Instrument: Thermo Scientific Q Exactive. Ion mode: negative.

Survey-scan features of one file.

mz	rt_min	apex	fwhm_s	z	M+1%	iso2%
394.332	2.25	7.0e5	4	-	-	-
223.098	2.25	6.6e5	4	-	-	-
743.487	2.25	6.6e5	4	-	-	-
459.345	2.25	5.4e5	5	-	-	-
455.375	2.25	5.3e5	4	-	-	-
407.317	2.25	5.0e5	4	-	-	-
400.279	2.25	3.4e5	6	-	-	-
551.432	2.25	3.4e5	5	-	-	-
324.115	2.25	3.2e5	2	-	-	-
465.395	2.25	3.0e5	6	-	-	-
307.119	2.25	2.9e5	5	-	-	-
746.506	2.25	2.9e5	3	-	-	-
385.187	2.25	2.8e5	5	-	-	-
424.224	2.25	2.8e5	2	-	-	-
356.253	2.25	2.7e5	3	-	-	-
565.448	2.25	2.7e5	3	-	-	-
345.119	2.25	2.7e5	5	-	-	-
507.406	2.25	2.6e5	3	-	-	-
415.271	2.25	2.5e5	5	-	-	-
507.369	2.25	2.4e5	3	-	-	-
425.218	2.25	2.3e5	6	-	-	-
369.228	2.25	2.3e5	6	-	-	-
273.099	2.25	2.1e5	6	-	-	-
457.317	2.25	2.1e5	4	-	-	-
368.317	2.25	1.2e6	5	-	-	-
335.296	2.25	1.2e6	5	1	24	-
395.353	2.25	1.1e6	5	-	-	-
325.311	2.25	1.0e6	6	1	24	-
382.332	2.25	9.6e5	4	1	33	-
795.518	2.25	5.3e5	6	-	-	-
767.487	2.25	5.0e5	5	-	-	-
654.303	2.25	4.8e5	6	-	-	-
361.312	2.25	4.4e5	4	-	-	-
315.181	2.25	4.3e5	6	-	-	-
635.504	2.25	4.0e5	2	-	-	-
295.082	2.25	3.7e5	6	-	-	-
479.374	2.25	3.5e5	6	-	-	-
225.077	2.25	3.2e5	5	-	-	-
537.380	2.25	3.1e5	3	-	-	-
329.058	2.25	2.8e5	3	-	-	-
352.331	2.25	2.7e5	3	-	-	-
135.971	2.25	2.6e5	5	-	-	-
415.198	2.25	2.6e5	4	-	-	-
115.921	2.25	2.6e5	8	-	-	-
283.085	2.26	1.6e6	2	-	-	-
633.488	2.26	9.6e5	3	1	36	-
509.421	2.26	7.2e5	5	1	47	-
392.317	2.26	6.5e5	3	-	-	-
347.134	2.26	4.4e5	5	-	-	-
313.130	2.26	3.7e5	5	-	-	-
785.497	2.26	3.2e5	2	-	-	-
357.302	2.26	2.8e5	4	-	-	-
401.291	2.26	2.7e5	1	-	-	-
329.161	2.26	2.6e5	5	-	-	-
255.051	2.26	2.4e5	5	-	-	-
169.087	2.26	1.3e6	5	-	-	-
229.181	2.26	9.8e5	9	-	-	-
304.068	2.26	6.2e5	3	3	58	-
615.536	2.26	5.4e5	2	-	-	-
358.284	2.26	4.4e5	4	-	-	-
421.333	2.26	4.0e5	2	-	-	-
342.247	2.26	3.9e5	3	-	-	-
299.286	2.26	3.7e5	2	-	-	-
452.347	2.26	3.3e5	3	-	-	-
659.504	2.26	3.0e5	2	-	-	-
427.234	2.26	2.9e5	8	-	-	-
413.291	2.27	8.4e5	4	-	-	-
367.322	2.27	6.4e5	6	-	-	-
745.502	2.27	5.8e5	5	-	-	-
801.492	2.27	3.5e5	3	-	-	-
371.316	2.27	3.2e5	4	-	-	-
609.488	2.27	8.9e5	4	-	-	-
468.377	2.27	6.5e5	3	-	-	-
421.227	2.27	6.2e5	4	-	-	-
369.119	2.27	5.3e5	5	-	-	-
413.218	2.27	3.8e5	5	-	-	-
438.367	2.27	2.1e5	5	-	-	-
451.343	2.28	1.2e6	6	-	-	-
608.477	2.28	1.1e6	3	-	-	-
303.029	2.28	1.0e6	3	-	-	-
593.551	2.28	8.5e5	4	-	-	-
626.271	2.28	7.3e5	6	-	-	-
203.002	2.28	6.7e5	3	-	-	-
509.385	2.28	6.3e5	6	-	-	-
363.210	2.28	5.2e5	4	-	-	-
747.517	2.28	5.1e5	5	-	-	-
73.250	2.28	4.7e5	3	-	-	-
451.307	2.28	3.5e5	6	-	-	-
585.489	2.28	1.6e6	3	-	-	-
613.520	2.28	1.2e6	4	1	50	-
265.148	2.28	1.0e6	3	-	-	-
303.435	2.28	1.0e6	4	-	-	-
314.975	2.28	1.0e6	3	-	-	-
469.390	2.28	8.4e5	4	-	-	-
581.552	2.28	8.0e5	3	-	-	-
481.390	2.28	7.3e5	4	-	-	-
465.358	2.28	6.6e5	4	-	-	-
453.359	2.28	6.1e5	11	-	-	-
208.976	2.28	5.3e5	3	-	-	-
201.077	2.28	5.2e5	5	-	-	-
493.390	2.28	5.2e5	2	-	-	-
194.906	2.29	1.1e6	3	-	-	-
126.905	2.29	1.0e6	3	-	-	-
399.221	2.29	9.2e5	4	-	-	-
319.241	2.29	9.0e5	5	-	-	-
591.535	2.29	8.6e5	2	1	54	-
273.062	2.29	7.7e5	6	-	-	-
383.190	2.29	7.3e5	2	-	-	-
96.960	2.29	6.8e5	4	-	-	-
282.901	2.29	6.5e5	4	-	-	-
306.243	2.29	6.5e5	5	-	-	-
230.013	2.29	6.3e5	3	-	-	-
515.304	2.29	6.0e5	4	-	-	-
439.379	2.29	5.9e5	5	-	-	-
150.056	2.29	5.5e5	2	-	-	-
323.114	2.29	5.1e5	5	-	-	-
323.295	2.29	4.5e5	4	-	-	-
481.281	2.29	2.6e5	3	-	-	-
217.018	2.29	2.0e5	3	-	-	-
377.236	2.29	8.6e5	4	-	-	-
168.066	2.29	6.7e5	4	-	-	-
595.567	2.29	2.7e5	3	-	-	-
130.944	2.29	2.2e5	3	-	-	-
152.986	2.29	2.1e5	2	-	-	-
156.996	2.30	1.5e6	3	-	-	-
82.954	2.30	8.1e5	4	-	-	-
112.972	2.30	5.5e5	3	-	-	-
124.991	2.30	5.3e5	3	-	-	-
495.442	2.30	2.7e5	2	-	-	-
187.061	2.30	2.5e5	5	-	-	-
583.473	2.30	1.4e6	3	1	52	-
388.156	2.30	1.3e6	9	-	-	-
541.511	2.30	1.2e6	5	-	-	-
446.328	2.30	9.4e5	4	-	-	-
380.255	2.30	8.5e5	7	-	-	-
368.288	2.30	8.4e5	6	-	-	-
586.492	2.30	7.5e5	3	-	-	-
379.286	2.30	6.5e5	6	-	-	-
345.119	2.30	5.4e5	10	-	-	-
590.523	2.30	5.2e5	3	-	-	-
185.082	2.30	5.1e5	4	-	-	-
309.097	2.30	4.5e5	2	-	-	-
215.020	2.30	4.0e5	2	-	-	-
211.028	2.30	3.9e5	2	-	-	-
395.317	2.31	1.6e6	7	-	-	-
167.071	2.31	4.5e5	4	-	-	-
523.400	2.31	4.5e5	7	-	-	-
525.380	2.31	4.3e5	4	-	-	-
233.013	2.31	4.3e5	2	-	-	-
511.364	2.31	3.9e5	2	-	-	-
387.129	2.31	2.8e5	3	-	-	-
401.145	2.31	2.4e5	2	-	-	-
272.195	2.31	1.5e6	5	-	-	-
271.082	2.31	1.3e6	10	-	-	-
257.067	2.31	1.0e6	9	-	-	-
286.604	2.31	8.8e5	6	-	-	-
481.353	2.31	7.6e5	6	-	-	-
437.327	2.31	6.4e5	6	-	-	-
293.248	2.31	6.2e5	2	-	-	-
329.270	2.32	1.5e6	3	-	-	-
561.489	2.32	1.5e6	4	1	37	-
413.328	2.32	1.4e6	5	-	-	-
254.221	2.32	1.2e6	5	-	-	-
253.108	2.32	1.2e6	5	-	-	-
439.342	2.32	1.0e6	6	-	-	-
423.311	2.32	9.5e5	6	-	-	-
284.452	2.32	8.9e5	3	-	-	-
258.242	2.32	8.5e5	4	-	-	-
469.354	2.32	8.3e5	7	-	-	-
199.098	2.32	7.4e5	15	-	-	-
375.221	2.32	7.4e5	5	-	-	-
287.078	2.32	6.7e5	6	-	-	-
434.239	2.32	4.9e5	3	-	-	-
345.228	2.32	4.8e5	4	-	-	-
325.094	2.32	4.6e5	12	-	-	-
70.943	2.32	2.9e5	4	-	-	-
70.311	2.32	2.4e5	2	-	-	-
249.185	2.32	2.4e5	3	-	-	-
403.197	2.32	1.3e6	6	-	-	-
254.623	2.32	1.1e6	6	-	-	-
309.170	2.32	1.1e6	7	-	-	-
553.520	2.32	8.6e5	5	1	27	-
275.046	2.32	8.6e5	5	-	-	-
199.025	2.32	6.8e5	3	-	-	-
337.275	2.32	6.6e5	5	-	-	-
453.286	2.32	6.2e5	16	-	-	-
355.322	2.32	5.6e5	5	-	-	-
255.632	2.32	5.1e5	2	-	-	-
309.133	2.32	3.6e5	3	-	-	-
171.103	2.33	1.1e6	13	-	-	-
282.898	2.33	7.2e5	4	-	-	-
495.333	2.33	6.0e5	10	-	-	-
455.229	2.33	4.5e5	4	-	-	-
480.280	2.33	4.2e5	3	-	-	-
409.296	2.33	1.5e6	6	-	-	-
467.338	2.33	8.6e5	9	-	-	-
231.051	2.33	8.1e5	7	-	-	-
249.150	2.33	7.7e5	4	-	-	-
328.163	2.33	7.7e5	9	-	-	-
384.312	2.33	7.4e5	4	-	-	-
301.239	2.33	7.1e5	5	-	-	-
225.113	2.33	6.9e5	10	-	-	-
525.416	2.33	6.1e5	4	-	-	-
437.291	2.33	6.0e5	5	-	-	-
187.098	2.33	4.8e5	6	-	-	-
421.297	2.33	4.0e5	2	-	-	-
281.095	2.34	8.4e5	3	-	-	-
448.138	2.34	7.5e5	4	-	-	-
339.109	2.34	6.6e5	8	-	-	-
348.203	2.34	6.2e5	3	-	-	-
915.598	2.34	5.2e5	5	-	-	-
420.224	2.34	4.9e5	2	-	-	-
525.488	2.34	4.3e5	3	-	-	-
343.228	2.34	1.6e6	6	-	-	-
919.562	2.34	1.0e6	4	1	62	-
427.343	2.34	1.0e6	7	-	-	-
279.081	2.34	9.8e5	3	-	-	-
303.061	2.34	6.5e5	3	-	-	-
243.051	2.34	5.5e5	5	-	-	-
87.045	2.34	5.1e5	9	-	-	-
465.322	2.34	5.0e5	4	-	-	-
581.515	2.34	4.7e5	2	-	-	-
275.202	2.34	4.5e5	3	-	-	-
395.244	2.35	1.3e6	12	-	-	-
277.182	2.35	6.8e5	4	-	-	-
239.202	2.35	4.0e5	3	-	-	-
337.238	2.35	1.3e6	6	-	-	-
201.150	2.35	1.0e6	5	-	-	-
891.530	2.35	7.0e5	4	-	-	-
293.139	2.35	6.4e5	5	-	-	-
166.051	2.35	6.1e5	4	-	-	-
365.234	2.35	5.0e5	7	-	-	-
317.212	2.35	5.0e5	7	-	-	-
256.394	2.35	4.1e5	3	-	-	-
537.380	2.35	3.4e5	5	-	-	-
369.265	2.36	1.6e6	12	1	24	-
323.223	2.36	1.5e6	8	-	-	-
439.306	2.36	1.1e6	6	-	-	-
242.220	2.36	1.0e6	5	-	-	-
397.332	2.36	9.8e5	7	-	-	-
341.306	2.36	9.3e5	5	-	-	-
317.160	2.36	8.7e5	7	-	-	-
214.189	2.36	8.7e5	4	-	-	-
441.358	2.36	7.9e5	5	-	-	-
395.281	2.36	7.1e5	7	-	-	-
483.369	2.36	7.0e5	11	-	-	-
453.395	2.36	6.8e5	6	-	-	-
211.098	2.36	6.7e5	7	-	-	-
299.222	2.36	6.0e5	7	-	-	-
446.276	2.36	4.9e5	4	-	-	-
287.222	2.36	4.6e5	7	-	-	-
525.380	2.36	4.2e5	6	-	-	-
195.139	2.36	3.8e5	5	-	-	-
327.291	2.36	3.8e5	2	-	-	-
428.310	2.36	3.6e5	1	-	-	-
371.281	2.36	1.6e6	5	-	-	-
425.291	2.36	1.2e6	14	1	34	-
341.170	2.36	8.4e5	5	2	62	-
259.155	2.36	6.7e5	5	-	-	-
223.171	2.36	6.4e5	5	-	-	-
423.276	2.36	6.1e5	7	-	-	-
467.302	2.36	5.3e5	5	-	-	-
314.206	2.36	5.0e5	7	-	-	-
409.260	2.36	4.8e5	8	-	-	-
415.161	2.36	4.0e5	4	-	-	-
207.139	2.36	3.9e5	2	-	-	-
225.186	2.36	3.7e5	4	-	-	-
231.087	2.37	1.6e6	8	-	-	-
453.322	2.37	6.3e5	7	-	-	-
183.066	2.37	5.5e5	7	-	-	-
368.253	2.37	5.3e5	6	-	-	-
302.169	2.37	5.2e5	2	-	-	-
307.119	2.37	5.0e5	6	-	-	-
273.207	2.37	5.0e5	6	-	-	-
265.108	2.37	4.3e5	3	-	-	-
351.255	2.37	4.2e5	3	-	-	-
381.265	2.37	1.2e6	8	1	29	-
255.080	2.37	1.1e6	3	-	-	-
253.123	2.37	7.1e5	4	-	-	-
245.139	2.37	6.9e5	8	-	-	-
289.093	2.37	4.0e5	7	-	-	-
324.227	2.37	4.0e5	2	-	-	-
459.328	2.37	3.4e5	2	-	-	-
157.087	2.37	2.8e5	6	-	-	-
211.061	2.38	1.5e6	5	-	-	-
313.275	2.38	1.1e6	5	-	-	-
284.232	2.38	6.7e5	3	-	-	-
372.284	2.38	3.7e5	2	-	-	-
295.228	2.39	1.4e6	9	-	-	-
521.384	2.39	6.1e5	7	-	-	-
179.012	2.39	5.1e5	7	-	-	-
224.028	2.39	4.6e5	8	-	-	-
201.113	2.39	4.6e5	9	-	-	-
425.218	2.39	2.8e5	3	-	-	-
244.138	2.39	1.4e6	5	-	-	-
283.412	2.39	1.3e6	2	-	-	-
697.319	2.39	7.7e5	6	-	-	-
461.364	2.39	6.2e5	6	-	-	-
425.364	2.39	6.0e5	5	-	-	-
293.212	2.39	4.4e5	5	-	-	-
387.098	2.39	4.0e5	8	-	-	-
316.185	2.39	3.8e5	4	-	-	-
407.317	2.39	3.8e5	3	-	-	-
309.207	2.40	5.4e5	6	-	-	-
412.352	2.40	4.4e5	4	-	-	-
242.123	2.40	3.9e5	4	-	-	-
225.025	2.40	3.2e5	3	-	-	-
151.040	2.40	2.7e5	2	-	-	-
245.103	2.40	9.1e5	8	-	-	-
319.228	2.41	9.1e5	9	-	-	-
327.155	2.41	5.1e5	2	-	-	-
411.348	2.41	1.6e6	6	-	-	-
197.155	2.41	4.7e5	5	-	-	-
352.125	2.41	3.6e5	3	-	-	-
135.045	2.41	2.9e5	2	-	-	-
233.155	2.42	1.3e6	7	-	-	-
149.010	2.42	1.1e6	7	-	-	-
225.062	2.42	8.4e5	8	-	-	-
244.101	2.42	5.1e5	4	-	-	-
127.077	2.42	3.8e5	4	-	-	-
274.101	2.42	5.8e5	8	-	-	-
258.143	2.42	5.3e5	6	-	-	-
151.076	2.42	3.9e5	5	-	-	-
335.152	2.42	3.6e5	4	-	-	-
295.082	2.42	2.5e5	2	-	-	-
139.076	2.42	2.2e5	2	-	-	-
295.192	2.43	1.2e6	7	-	-	-
924.508	2.43	5.5e5	5	-	-	-
173.045	2.43	3.9e5	4	-	-	-
166.040	2.43	1.2e6	6	-	-	-
257.176	2.44	1.5e6	6	-	-	-
167.038	2.44	7.3e5	6	-	-	-
267.197	2.44	5.5e5	6	-	-	-
411.203	2.44	4.1e5	7	-	-	-
239.166	2.44	4.1e5	6	-	-	-
400.316	2.44	3.8e5	3	-	-	-
923.505	2.45	1.1e6	6	-	-	-
285.244	2.45	7.5e5	4	-	-	-
213.041	2.45	4.3e5	6	-	-	-
443.248	2.45	4.1e5	5	-	-	-
303.182	2.45	3.7e5	4	-	-	-
183.139	2.45	3.4e5	2	-	-	-
356.253	2.45	5.4e5	6	-	-	-
153.092	2.45	5.3e5	7	-	-	-
399.312	2.46	1.6e6	6	-	-	-
231.124	2.46	9.9e5	5	-	-	-
297.047	2.46	7.7e5	6	-	-	-
497.385	2.46	7.5e5	8	-	-	-
265.181	2.46	5.8e5	5	-	-	-
166.044	2.46	5.2e5	5	-	-	-
242.177	2.46	4.7e5	3	-	-	-
270.618	2.46	4.4e5	2	-	-	-
396.348	2.46	1.4e6	5	1	30	-
253.181	2.46	1.4e6	6	-	-	-
91.022	2.46	1.1e6	6	-	-	-
511.364	2.46	6.4e5	7	-	-	-
539.395	2.46	5.5e5	13	-	-	-
225.077	2.46	4.4e5	8	-	-	-
317.197	2.46	3.7e5	4	-	-	-
138.020	2.47	1.5e6	3	-	-	-
194.906	2.47	9.3e5	2	-	-	-
323.186	2.47	7.6e5	7	-	-	-
221.155	2.47	6.8e5	5	-	-	-
343.150	2.47	3.5e5	2	-	-	-
613.506	2.47	1.5e6	2	1	40	-
339.218	2.47	1.4e6	13	1	23	-
527.359	2.47	5.6e5	5	-	-	-
157.051	2.47	4.4e5	6	-	-	-
337.202	2.47	3.4e5	5	-	-	-
479.374	2.48	1.4e6	6	-	-	-
209.155	2.48	1.3e6	5	-	-	-
513.380	2.48	6.1e5	4	-	-	-
529.447	2.48	5.6e5	2	-	-	-
525.343	2.48	5.6e5	5	-	-	-
217.108	2.48	4.2e5	4	-	-	-
353.233	2.48	1.2e6	12	-	-	-
457.227	2.48	1.1e6	3	-	-	-
133.992	2.48	1.0e6	8	-	-	-
483.260	2.48	5.2e5	4	-	-	-
274.138	2.49	1.3e6	8	-	-	-
224.919	2.49	6.8e5	5	-	-	-
260.122	2.49	4.8e5	4	-	-	-
400.279	2.49	4.4e5	4	-	-	-
441.286	2.49	1.6e6	6	-	-	-
397.260	2.49	1.5e6	14	-	-	-
249.027	2.49	1.1e6	12	-	-	-
483.333	2.49	1.0e6	9	-	-	-
541.338	2.49	5.0e5	4	-	-	-
215.056	2.50	1.3e6	18	-	-	-
425.254	2.50	9.7e5	9	-	-	-
431.339	2.50	8.0e5	5	-	-	-
339.109	2.50	7.7e5	2	-	-	-
517.302	2.50	6.5e5	2	-	-	-
527.323	2.50	6.3e5	4	-	-	-
469.317	2.50	1.1e6	5	-	-	-
411.275	2.50	9.3e5	16	-	-	-
254.148	2.50	7.3e5	4	-	-	-
541.374	2.50	6.5e5	4	-	-	-
80.893	2.50	6.5e5	4	-	-	-
413.146	2.50	5.8e5	2	-	-	-
